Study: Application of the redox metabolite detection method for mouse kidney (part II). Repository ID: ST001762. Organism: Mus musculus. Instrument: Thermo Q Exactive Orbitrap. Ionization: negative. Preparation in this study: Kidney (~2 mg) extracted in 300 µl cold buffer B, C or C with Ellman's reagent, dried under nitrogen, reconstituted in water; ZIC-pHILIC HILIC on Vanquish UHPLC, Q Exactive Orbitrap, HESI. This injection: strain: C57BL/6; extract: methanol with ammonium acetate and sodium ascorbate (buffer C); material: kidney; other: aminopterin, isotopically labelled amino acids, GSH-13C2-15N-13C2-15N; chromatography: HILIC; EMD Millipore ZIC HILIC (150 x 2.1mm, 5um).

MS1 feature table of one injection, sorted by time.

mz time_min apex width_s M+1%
215.054 5.55 1.9e5 13 -
89.002 5.55 1.4e5 10 -
221.012 5.55 1.3e5 4 -
270.975 5.55 9.7e4 4 -
255.097 5.55 9.6e4 14 -
224.083 5.55 8.8e4 6 -
312.172 5.55 7.4e4 7 -
237.008 5.55 7.1e4 4 -
267.066 5.55 7.1e4 6 -
137.105 5.57 5.9e5 24 -
161.046 5.57 4.2e5 24 -
291.089 5.57 3.0e5 15 -
443.070 5.57 3.0e5 29 -
89.028 5.57 2.8e5 7 -
89.047 5.57 1.1e5 9 -
238.128 5.57 8.6e4 7 -
294.004 5.57 7.5e4 4 -
143.035 5.57 7.0e4 18 -
314.038 5.57 6.8e4 4 -
155.108 5.57 6.6e4 6 -
89.028 5.60 5.6e5 22 -
393.085 5.60 2.0e5 16 26
387.078 5.60 1.3e5 14 20
293.997 5.60 1.2e5 25 -
276.018 5.60 9.1e4 4 -
228.205 5.60 8.5e4 9 -
168.030 5.60 8.3e4 13 -
387.151 5.60 7.7e4 10 -
250.050 5.60 7.7e4 4 -
254.221 5.60 7.3e4 8 -
392.089 5.60 6.7e4 7 -
198.954 5.60 6.7e4 10 -
315.056 5.60 6.4e4 4 -
115.040 5.62 2.5e5 236 -
188.939 5.62 1.4e5 18 -
204.088 5.62 1.3e5 16 -
227.072 5.62 7.5e4 4 -
146.025 5.62 6.5e4 9 -
144.111 5.64 1.2e5 18 -
159.030 5.64 1.2e5 13 -
117.056 5.64 9.8e4 30 -
193.063 5.64 8.8e4 6 -
131.035 5.64 8.3e4 19 -
763.565 5.64 7.0e4 9 -
257.089 5.64 6.8e4 7 -
142.999 5.67 3.1e5 10 -
177.041 5.67 1.6e5 37 -
89.021 5.67 1.4e5 4 -
169.087 5.67 8.3e4 33 -
258.921 5.67 7.8e4 14 -
140.978 5.67 7.6e4 19 -
123.902 5.69 2.2e5 234 -
207.139 5.69 6.3e4 10 -
137.025 5.69 6.3e4 7 -
158.127 5.72 1.2e5 46 -
161.065 5.72 1.0e5 6 -
193.009 5.72 8.1e4 13 -
118.041 5.72 8.0e4 77 -
153.992 5.72 6.6e4 13 -
213.002 5.72 6.6e4 9 -
185.155 5.74 1.1e5 104 -
199.012 5.74 9.6e4 32 -
143.071 5.77 1.3e5 41 -
202.109 5.77 9.4e4 25 -
125.900 5.77 8.5e4 10 -
127.040 5.77 7.7e4 18 -
459.600 5.77 7.5e4 15 -
255.012 5.77 6.3e4 8 -
152.002 5.79 5.3e5 33 -
329.048 5.79 1.7e5 15 6
206.067 5.79 1.3e5 28 -
330.069 5.79 1.3e5 19 -
579.119 5.82 7.6e4 13 39
362.055 5.82 6.1e4 6 -
305.030 5.84 9.6e4 18 -
237.008 5.84 8.3e4 21 -
235.039 5.84 6.8e4 9 -
352.089 5.87 4.4e5 16 12
255.019 5.87 3.1e5 31 -
75.009 5.87 2.2e5 43 -
112.012 5.87 8.5e4 18 -
158.119 5.87 8.4e4 13 -
184.098 5.89 6.8e4 19 -
125.900 5.89 6.5e4 10 -
267.093 5.89 6.1e4 4 -
686.146 5.91 5.8e5 17 30
557.138 5.92 4.5e5 22 18
290.059 5.92 1.3e5 13 -
470.190 5.92 1.2e5 16 25
256.020 5.92 1.1e5 13 -
267.062 5.92 7.1e4 13 -
352.051 5.92 6.8e4 19 -
175.013 5.94 2.0e5 24 -
187.025 5.94 1.1e5 35 -
182.989 5.94 9.1e4 25 -
334.078 5.96 1.9e5 22 -
463.072 5.96 3.7e5 22 17
337.042 5.96 2.5e5 12 -
536.158 5.96 2.4e5 17 19
141.017 5.96 1.5e5 12 -
460.103 5.96 8.0e4 4 33
351.057 5.99 3.0e5 27 -
264.018 5.99 1.7e5 18 -
349.077 5.99 8.4e4 11 -
154.015 5.99 8.4e4 9 -
241.144 5.99 8.3e4 4 -
452.593 5.99 7.1e4 12 -
74.025 5.99 6.8e4 12 -
176.093 6.01 5.2e5 12 -
116.035 6.01 4.5e5 24 -
267.088 6.01 1.6e5 10 -
308.045 6.01 1.5e5 13 33
207.139 6.01 8.9e4 15 -
149.995 6.01 6.1e4 22 -
319.079 6.04 5.1e5 6 24
268.070 6.04 4.0e5 18 -
217.083 6.04 2.8e5 10 -
277.050 6.04 2.6e5 21 -
129.032 6.04 1.9e5 6 -
347.036 6.04 1.6e5 6 -
395.077 6.04 1.5e5 11 26
135.026 6.04 1.4e5 15 -
196.073 6.04 1.4e5 7 -
231.099 6.04 1.3e5 4 -
323.062 6.04 1.2e5 7 -
240.124 6.04 9.6e4 4 -
156.030 6.04 9.0e4 35 -
291.036 6.04 8.5e4 13 -
318.077 6.04 8.1e4 6 -
258.135 6.04 7.9e4 6 -
449.239 6.04 7.9e4 7 13
674.219 6.04 7.3e4 16 -
135.045 6.04 6.4e4 9 -
460.608 6.04 6.3e4 15 -
396.116 6.06 6.1e5 6 17
418.099 6.06 2.1e5 7 -
322.114 6.06 9.6e4 6 -
245.030 6.06 9.2e4 9 -
384.153 6.06 5.1e5 14 -
150.017 6.06 3.1e5 9 -
155.010 6.06 3.1e5 9 -
133.014 6.06 2.5e5 10 -
406.135 6.06 1.7e5 18 -
147.066 6.06 1.6e5 10 -
149.046 6.06 1.2e5 6 -
338.073 6.06 1.2e5 4 5
458.117 6.06 1.2e5 16 31
495.119 6.06 1.0e5 15 -
200.174 6.06 9.2e4 12 -
652.236 6.06 9.1e4 13 -
324.034 6.06 8.4e4 7 -
379.072 6.06 8.4e4 7 -
325.041 6.06 7.2e4 7 -
185.118 6.06 7.2e4 9 -
323.038 6.06 6.9e4 4 -
350.055 6.06 6.7e4 4 -
277.123 6.06 6.5e4 4 -
351.130 6.06 6.3e4 4 -
323.101 6.06 6.3e4 9 -
285.145 6.08 1.2e5 6 -
136.028 6.09 3.1e5 24 -
283.068 6.09 2.4e5 11 -
137.024 6.09 1.8e5 10 -
459.101 6.09 1.6e5 12 -
126.905 6.09 1.5e5 10 -
424.580 6.09 1.5e5 9 -
139.999 6.09 1.3e5 7 -
130.931 6.09 1.3e5 38 -
134.082 6.09 1.1e5 15 -
100.004 6.09 1.0e5 55 -
230.115 6.09 9.6e4 4 -
468.046 6.09 9.6e4 12 -
382.046 6.09 9.4e4 12 -
139.051 6.09 8.9e4 7 -
178.543 6.09 8.7e4 12 -
229.083 6.09 6.9e4 15 -
112.004 6.09 6.2e4 7 -
103.040 6.11 5.4e5 10 -
244.094 6.11 2.2e5 12 -
276.018 6.11 1.8e5 11 -
344.036 6.11 1.4e5 5 34
194.013 6.11 1.2e5 10 -
317.052 6.11 1.0e5 10 -
86.033 6.11 1.0e5 32 -
385.157 6.11 8.3e4 13 -
356.129 6.11 8.1e4 7 -
475.352 6.11 8.0e4 6 -
273.055 6.11 6.8e4 3 -
248.023 6.11 6.6e4 12 -
223.134 6.11 6.3e4 7 -
558.170 6.13 7.2e4 11 17
100.053 6.14 4.6e5 12 -
87.045 6.14 2.2e5 131 -
144.002 6.14 2.0e5 21 -
217.119 6.14 2.0e5 10 -
88.988 6.14 1.7e5 34 -
216.088 6.14 1.5e5 12 -
113.991 6.14 1.5e5 24 -
215.020 6.14 1.4e5 9 -
219.015 6.14 1.4e5 12 -
